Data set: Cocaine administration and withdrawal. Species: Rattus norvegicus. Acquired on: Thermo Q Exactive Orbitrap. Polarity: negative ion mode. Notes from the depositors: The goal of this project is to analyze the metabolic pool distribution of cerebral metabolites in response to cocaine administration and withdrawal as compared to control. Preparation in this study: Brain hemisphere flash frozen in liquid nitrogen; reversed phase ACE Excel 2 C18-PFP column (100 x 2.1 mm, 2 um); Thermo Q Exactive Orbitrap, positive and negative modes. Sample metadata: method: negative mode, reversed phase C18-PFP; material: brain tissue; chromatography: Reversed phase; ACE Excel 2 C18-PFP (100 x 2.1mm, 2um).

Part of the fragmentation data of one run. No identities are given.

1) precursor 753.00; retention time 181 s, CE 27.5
**> 30 %** 255.09 / 375.13 / 376.16
**5–30 %** 256.07
**≤ 5 %** 241.16

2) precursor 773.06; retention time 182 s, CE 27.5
**> 30 %** 653.02
**5–30 %** 397.09 / 457.26 / 533.22
**≤ 5 %** 713.04 / 753.41

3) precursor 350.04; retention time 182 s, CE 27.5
**> 30 %** 306.02
**≤ 5 %** 332.06

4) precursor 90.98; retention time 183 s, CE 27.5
**> 30 %** 90.99
**5–30 %** 70.90 / 89.00
**≤ 5 %** 58.90

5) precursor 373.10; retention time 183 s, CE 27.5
**> 30 %** 241.16 / 255.08 / 257.02
**5–30 %** 243.09 / 258.14 / 283.06 / 313.09 / 354.28 / 355.17
**≤ 5 %** 284.26 / 285.15 / 311.10 / 328.45 / 344.13

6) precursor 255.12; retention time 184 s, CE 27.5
**> 30 %** 211.99 / 240.15
**5–30 %** 210.15 / 211.17 / 213.09 / 237.04 / 241.17 / 255.32
**≤ 5 %** 132.24 / 157.00 / 184.05 / 223.83 / 236.41

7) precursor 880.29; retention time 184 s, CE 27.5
**> 30 %** 858.16
**5–30 %** 836.18 / 837.10 / 843.07 / 859.06 / 865.12
**≤ 5 %** 844.10 / 866.04

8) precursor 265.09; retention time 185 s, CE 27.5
**> 30 %** 194.03
**5–30 %** 194.98 / 205.95

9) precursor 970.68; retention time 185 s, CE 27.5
**> 30 %** 786.15 / 952.24 / 953.14
**5–30 %** 349.22 / 737.10 / 738.03 / 777.13 / 787.09 / 961.01
**≤ 5 %** 745.87 / 746.74

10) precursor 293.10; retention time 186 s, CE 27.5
**> 30 %** 249.02
**5–30 %** 250.08

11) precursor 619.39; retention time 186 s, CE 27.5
**> 30 %** 226.07 / 575.39 / 576.52
**5–30 %** 208.13 / 211.08 / 340.08 / 357.39 / 409.30 / 448.24 / 449.24 / 454.15 / 504.25 / 505.38 / 601.31

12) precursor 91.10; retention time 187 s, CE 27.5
**> 30 %** 90.96
**5–30 %** 58.99 / 71.04
**≤ 5 %** 88.91

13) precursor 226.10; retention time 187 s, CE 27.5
**> 30 %** 180.97 / 181.96
**≤ 5 %** 183.06

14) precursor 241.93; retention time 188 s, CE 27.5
**> 30 %** 224.94

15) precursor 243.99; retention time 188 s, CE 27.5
**> 30 %** 226.92
**5–30 %** 225.92

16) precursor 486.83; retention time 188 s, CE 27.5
**> 30 %** 242.05 / 243.94
**5–30 %** 243.11
**≤ 5 %** 224.90 / 227.05

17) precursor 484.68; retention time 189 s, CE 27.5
**> 30 %** 241.98
**5–30 %** 224.95

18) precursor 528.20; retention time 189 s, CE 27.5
**> 30 %** 366.17
**5–30 %** 300.21 / 334.18 / 367.24 / 508.91
**≤ 5 %** 335.17 / 358.22 / 390.14 / 510.09

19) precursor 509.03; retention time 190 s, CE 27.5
**> 30 %** 241.98 / 243.92
**5–30 %** 224.94 / 227.00 / 243.09 / 245.06
**≤ 5 %** 265.02

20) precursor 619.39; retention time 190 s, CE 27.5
**> 30 %** 575.37 / 576.44
**5–30 %** 208.09 / 211.11 / 226.14 / 375.18 / 409.40 / 504.27
**≤ 5 %** 209.15 / 264.21 / 365.31 / 373.29 / 374.24 / 376.14

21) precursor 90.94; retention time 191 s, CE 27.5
**> 30 %** 90.88
**5–30 %** 58.95 / 70.95
**≤ 5 %** 89.03

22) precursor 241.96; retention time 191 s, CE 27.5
**> 30 %** 224.88
**5–30 %** 225.93

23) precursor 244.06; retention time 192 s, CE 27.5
**> 30 %** 226.89
**5–30 %** 225.25 / 226.01 / 228.00
**≤ 5 %** 199.02

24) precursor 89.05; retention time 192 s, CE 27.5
**> 30 %** 89.04
**5–30 %** 88.06

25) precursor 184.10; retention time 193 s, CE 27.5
**> 30 %** 88.96 / 139.05 / 141.07 / 164.96
**5–30 %** 69.04 / 102.94 / 109.08 / 112.99 / 124.84 / 140.03 / 151.03 / 154.94 / 165.99 / 184.41

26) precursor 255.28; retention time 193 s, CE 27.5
**> 30 %** 210.08 / 211.08 / 223.74 / 237.00 / 238.00 / 239.94 / 255.31
**5–30 %** 74.23 / 212.02 / 226.11 / 226.97 / 241.03 / 245.93 / 251.79

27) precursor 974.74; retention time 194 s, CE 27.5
**> 30 %** 952.81 / 953.67
**5–30 %** 915.74 / 930.32 / 931.33 / 937.72 / 943.57 / 944.46 / 951.93 / 955.83 / 956.53 / 957.22 / 959.73 / 964.63

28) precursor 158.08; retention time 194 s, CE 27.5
**> 30 %** 158.03
**≤ 5 %** 111.08 / 112.06 / 112.95 / 138.97

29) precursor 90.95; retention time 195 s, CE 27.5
**> 30 %** 90.95
**5–30 %** 59.10 / 70.91
**≤ 5 %** 89.09

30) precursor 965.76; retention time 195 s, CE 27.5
**> 30 %** 950.02 / 950.76
**5–30 %** 941.23 / 942.21 / 942.87 / 951.80
**≤ 5 %** 934.94 / 947.50

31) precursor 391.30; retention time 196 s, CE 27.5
**> 30 %** 301.23 / 331.14
**5–30 %** 229.15 / 271.28 / 373.18
**≤ 5 %** 302.27 / 313.22 / 355.19

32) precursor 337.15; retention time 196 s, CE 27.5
**> 30 %** 293.11
**5–30 %** 294.10

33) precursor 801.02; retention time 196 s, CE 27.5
**> 30 %** 690.06
**5–30 %** 690.93
**≤ 5 %** 668.32

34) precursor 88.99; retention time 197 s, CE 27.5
**> 30 %** 88.94
**≤ 5 %** 87.96

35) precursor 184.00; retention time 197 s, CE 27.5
**> 30 %** 89.05 / 138.93 / 165.04
**5–30 %** 57.02 / 69.07 / 93.12 / 109.00 / 121.02 / 140.83 / 151.03 / 164.37 / 166.12 / 175.70 / 184.20

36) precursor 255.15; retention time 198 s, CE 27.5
**> 30 %** 211.31 / 212.10 / 226.17 / 236.12 / 237.06 / 255.23
**5–30 %** 113.12 / 136.86 / 180.04 / 192.00 / 193.38 / 198.16 / 223.67 / 227.12

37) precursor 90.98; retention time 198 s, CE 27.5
**> 30 %** 90.93
**5–30 %** 58.95 / 70.91 / 88.97

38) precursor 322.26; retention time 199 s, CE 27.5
**> 30 %** 278.20 / 304.10
**5–30 %** 203.16 / 260.30 / 277.38 / 279.12 / 294.99 / 305.09
**≤ 5 %** 247.19

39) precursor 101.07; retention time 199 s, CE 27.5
**> 30 %** 100.90
**5–30 %** 56.99
**≤ 5 %** 58.93 / 72.88

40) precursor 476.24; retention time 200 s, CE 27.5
**> 30 %** 281.05
**5–30 %** 282.11

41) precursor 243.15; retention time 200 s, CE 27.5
**> 30 %** 198.99 / 200.03 / 225.03
**5–30 %** 74.09 / 131.10 / 168.11 / 181.19 / 183.12 / 226.15 / 227.10
**≤ 5 %** 197.94 / 201.09

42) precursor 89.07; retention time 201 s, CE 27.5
**> 30 %** 88.94
**5–30 %** 88.10

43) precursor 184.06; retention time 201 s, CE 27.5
**> 30 %** 88.95 / 139.02 / 165.02
**5–30 %** 96.99 / 101.20 / 108.95 / 120.97 / 125.09 / 140.98 / 152.93 / 156.38 / 162.08 / 166.11 / 167.06

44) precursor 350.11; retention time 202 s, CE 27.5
**> 30 %** 263.03
**5–30 %** 211.11 / 245.02

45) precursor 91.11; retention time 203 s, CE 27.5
**> 30 %** 90.87
**5–30 %** 70.97
**≤ 5 %** 58.90 / 88.96

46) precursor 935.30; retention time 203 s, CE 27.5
**> 30 %** 539.22 / 619.31 / 637.25 / 917.15 / 925.97
**5–30 %** 540.26 / 541.29 / 557.19 / 620.33 / 638.31 / 857.86 / 918.05 / 927.00
**≤ 5 %** 922.22

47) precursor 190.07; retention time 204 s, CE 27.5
**> 30 %** 146.87 / 189.97
**5–30 %** 147.99 / 175.07

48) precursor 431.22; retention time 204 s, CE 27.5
**> 30 %** 273.18 / 305.08 / 319.14 / 349.12 / 351.27
**5–30 %** 241.06 / 274.27 / 275.14 / 320.20 / 350.41 / 352.23 / 355.26 / 412.21 / 413.26

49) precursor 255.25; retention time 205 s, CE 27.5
**> 30 %** 193.18 / 237.09
**5–30 %** 153.99 / 194.23 / 210.11 / 211.01 / 236.44 / 238.27
**≤ 5 %** 192.32 / 255.23

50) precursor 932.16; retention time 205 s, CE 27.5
**> 30 %** 820.90 / 914.23 / 915.10
**5–30 %** 739.64 / 740.46 / 820.28 / 821.76 / 850.76 / 886.60 / 900.76 / 908.27 / 909.46 / 923.19
**≤ 5 %** 840.98

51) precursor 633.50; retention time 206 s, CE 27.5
**> 30 %** 226.07 / 589.37 / 590.41
**5–30 %** 208.07 / 211.07 / 227.20 / 423.19 / 518.36 / 588.25 / 602.17 / 611.90 / 613.87 / 614.95
**≤ 5 %** 617.00

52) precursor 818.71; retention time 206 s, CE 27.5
**> 30 %** 723.59 / 787.65 / 809.51
**5–30 %** 676.66 / 701.69 / 708.15 / 724.41 / 732.01 / 763.60 / 772.57 / 773.55 / 795.55 / 800.27 / 801.12

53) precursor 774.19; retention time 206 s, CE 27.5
**> 30 %** 714.20
**5–30 %** 702.15 / 703.29 / 709.92 / 717.12 / 718.39 / 719.15 / 744.56 / 754.83 / 758.55 / 759.43 / 760.60 / 762.07 / 762.98

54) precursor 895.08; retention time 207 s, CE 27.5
**> 30 %** 864.94 / 865.60 / 870.92 / 871.53 / 880.05
**5–30 %** 841.23 / 849.91 / 850.60 / 856.18 / 877.02 / 880.95
**≤ 5 %** 861.88 / 862.58

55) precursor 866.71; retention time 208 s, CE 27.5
**> 30 %** 836.66 / 842.39 / 843.17 / 851.64
**5–30 %** 821.59 / 827.37 / 827.99 / 833.66 / 837.51 / 848.33 / 852.47
**≤ 5 %** 767.69 / 806.55 / 848.93

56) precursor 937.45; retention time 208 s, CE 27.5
**> 30 %** 905.95

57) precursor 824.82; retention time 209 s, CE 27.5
**> 30 %** 765.17 / 769.56
**5–30 %** 717.00 / 717.90 / 726.07 / 760.81 / 764.57 / 765.98 / 811.30 / 812.12 / 812.91
**≤ 5 %** 713.57 / 727.11 / 808.06

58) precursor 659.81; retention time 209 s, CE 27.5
**> 30 %** 467.82 / 477.77 / 478.53 / 483.60 / 608.65 / 609.38 / 612.11 / 616.08 / 643.38 / 644.35 / 647.81 / 649.25
**5–30 %** 484.60 / 650.16

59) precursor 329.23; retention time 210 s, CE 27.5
**> 30 %** 271.19 / 311.19
**5–30 %** 253.21 / 272.24 / 312.25
**≤ 5 %** 285.17

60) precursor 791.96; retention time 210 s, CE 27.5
**> 30 %** 747.62 / 780.10
**5–30 %** 748.33 / 774.41 / 780.85
**≤ 5 %** 741.72 / 770.22

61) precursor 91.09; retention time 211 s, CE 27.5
**> 30 %** 90.90
**5–30 %** 58.99 / 71.03 / 88.86

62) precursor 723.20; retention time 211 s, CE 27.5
**> 30 %** 707.79
**5–30 %** 696.74 / 703.05 / 703.79 / 712.09

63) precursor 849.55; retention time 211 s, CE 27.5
**> 30 %** 816.24
**5–30 %** 760.90 / 789.82 / 794.36 / 811.46 / 815.60
**≤ 5 %** 775.46 / 836.97

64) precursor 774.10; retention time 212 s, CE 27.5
**> 30 %** 758.56
**5–30 %** 754.24 / 762.94
**≤ 5 %** 760.59

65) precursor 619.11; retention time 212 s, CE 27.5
**> 30 %** 606.79
**5–30 %** 477.77 / 483.74 / 603.06 / 606.15 / 609.92
**≤ 5 %** 603.67

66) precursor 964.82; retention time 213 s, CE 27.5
**> 30 %** 943.86 / 949.89
**5–30 %** 717.31 / 938.51 / 944.57 / 950.73 / 952.40
**≤ 5 %** 937.63 / 947.16 / 948.21 / 953.19

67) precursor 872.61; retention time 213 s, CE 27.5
**> 30 %** 828.40 / 860.86
**5–30 %** 780.70 / 785.99 / 822.67 / 827.79 / 829.11 / 854.52 / 855.27 / 857.55 / 861.97
**≤ 5 %** 849.16 / 856.16

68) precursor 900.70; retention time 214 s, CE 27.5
**> 30 %** 885.84
**5–30 %** 886.59
**≤ 5 %** 876.74

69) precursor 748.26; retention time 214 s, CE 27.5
**> 30 %** 703.52 / 714.61 / 732.89
**5–30 %** 516.75 / 667.68 / 689.05 / 692.50 / 698.75 / 710.20 / 711.05 / 732.25 / 737.01
**≤ 5 %** 666.83 / 735.07

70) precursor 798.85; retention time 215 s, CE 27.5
**> 30 %** 754.37 / 765.04 / 765.65 / 783.46
**5–30 %** 760.77 / 775.54 / 776.59 / 778.93 / 782.74 / 787.70
**≤ 5 %** 709.11 / 749.66 / 753.75 / 755.29

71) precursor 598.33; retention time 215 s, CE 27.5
**> 30 %** 516.71 / 562.72 / 585.89 / 589.29
**5–30 %** 506.69 / 511.11 / 517.73 / 558.93 / 563.57 / 567.13 / 567.84 / 571.35 / 578.20 / 587.05

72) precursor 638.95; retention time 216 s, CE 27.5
**> 30 %** 603.47 / 612.01 / 626.65
**5–30 %** 516.71 / 517.52 / 599.79 / 617.64 / 622.88 / 625.94 / 628.83 / 630.01
**≤ 5 %** 506.82 / 511.21 / 608.36

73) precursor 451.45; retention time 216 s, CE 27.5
**> 30 %** 225.11 / 433.32
**5–30 %** 226.24 / 367.24 / 434.39
**≤ 5 %** 368.29

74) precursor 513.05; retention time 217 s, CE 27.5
**> 30 %** 451.32
**5–30 %** 470.20 / 495.33 / 496.26
**≤ 5 %** 428.97 / 469.28 / 494.33

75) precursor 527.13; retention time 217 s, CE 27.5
**> 30 %** 451.39
**5–30 %** 398.31 / 455.05 / 482.46 / 483.25 / 494.28 / 508.19 / 510.37
**≤ 5 %** 301.35 / 437.32 / 504.44 / 509.62

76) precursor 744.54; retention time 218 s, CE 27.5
**> 30 %** 511.05 / 668.43 / 689.95 / 728.36 / 734.23
**5–30 %** 269.77 / 501.62 / 522.32 / 549.88 / 686.47 / 699.22 / 701.24 / 724.10 / 727.34

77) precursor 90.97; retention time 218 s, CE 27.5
**> 30 %** 90.92
**5–30 %** 70.98
**≤ 5 %** 59.01 / 89.01

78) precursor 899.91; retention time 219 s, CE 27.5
**> 30 %** 752.39 / 785.17 / 785.90 / 786.69 / 787.97 / 794.71 / 847.55 / 851.53 / 868.73 / 880.16 / 884.18 / 884.88
**5–30 %** 835.69 / 855.86

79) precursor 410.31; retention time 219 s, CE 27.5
**> 30 %** 263.07 / 281.13 / 392.18
**5–30 %** 127.97 / 219.15 / 264.24 / 282.12 / 366.28 / 393.24
**≤ 5 %** 329.19 / 348.32 / 367.40

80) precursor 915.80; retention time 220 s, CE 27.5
**> 30 %** 906.68
**5–30 %** 897.83 / 907.57
**≤ 5 %** 898.84

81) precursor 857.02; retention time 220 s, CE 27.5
**> 30 %** 792.71 / 796.97 / 797.67
**5–30 %** 717.02 / 718.00 / 801.69 / 843.80
**≤ 5 %** 793.63 / 802.56

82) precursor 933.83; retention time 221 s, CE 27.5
**> 30 %** 710.10
**5–30 %** 591.14 / 681.69 / 682.54 / 700.71 / 709.01 / 711.11 / 758.35 / 767.41 / 903.00 / 924.77
**≤ 5 %** 646.02 / 701.33 / 768.11

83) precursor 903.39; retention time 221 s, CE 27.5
**> 30 %** 505.23 / 562.38 / 619.32 / 754.35 / 789.45 / 885.47 / 886.55
**5–30 %** 567.32 / 620.20 / 732.37 / 733.40 / 755.29 / 790.46 / 884.32

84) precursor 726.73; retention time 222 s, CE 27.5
**> 30 %** 711.24
**5–30 %** 696.12 / 697.11 / 700.08 / 706.73 / 707.66 / 708.54 / 712.01 / 715.59
**≤ 5 %** 484.01 / 714.80

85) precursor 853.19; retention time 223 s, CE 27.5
**> 30 %** 819.56
**5–30 %** 708.51 / 709.21 / 764.50 / 775.58 / 776.69 / 792.87 / 797.85 / 798.62 / 810.49 / 815.13 / 815.81 / 820.37 / 839.60

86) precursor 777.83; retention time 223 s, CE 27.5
**> 30 %** 762.09
**5–30 %** 717.49 / 725.92 / 726.83 / 757.66 / 764.53 / 766.32
**≤ 5 %** 716.79 / 758.49 / 763.82

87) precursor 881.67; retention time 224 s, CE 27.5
**> 30 %** 821.87 / 826.42 / 848.20
**5–30 %** 656.52 / 792.87 / 822.64 / 843.50 / 849.25 / 871.12
**≤ 5 %** 655.69 / 708.36 / 709.16 / 766.47 / 817.52

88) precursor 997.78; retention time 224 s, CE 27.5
**> 30 %** 773.81 / 774.62
**5–30 %** 648.47 / 709.97 / 719.47 / 738.72 / 745.44 / 746.23 / 764.82 / 822.64 / 831.69 / 897.80 / 979.69 / 988.64

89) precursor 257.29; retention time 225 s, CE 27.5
**> 30 %** 195.13 / 239.09
**5–30 %** 196.17 / 240.13

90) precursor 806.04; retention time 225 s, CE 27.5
**> 30 %** 790.69
**5–30 %** 786.24 / 790.08
**≤ 5 %** 791.56 / 794.92

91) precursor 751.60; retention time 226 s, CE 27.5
**> 30 %** 696.05 / 707.10 / 718.07 / 735.81 / 736.44
**5–30 %** 506.79 / 516.99 / 674.15 / 697.01 / 702.55 / 708.42 / 713.47 / 731.18 / 740.43
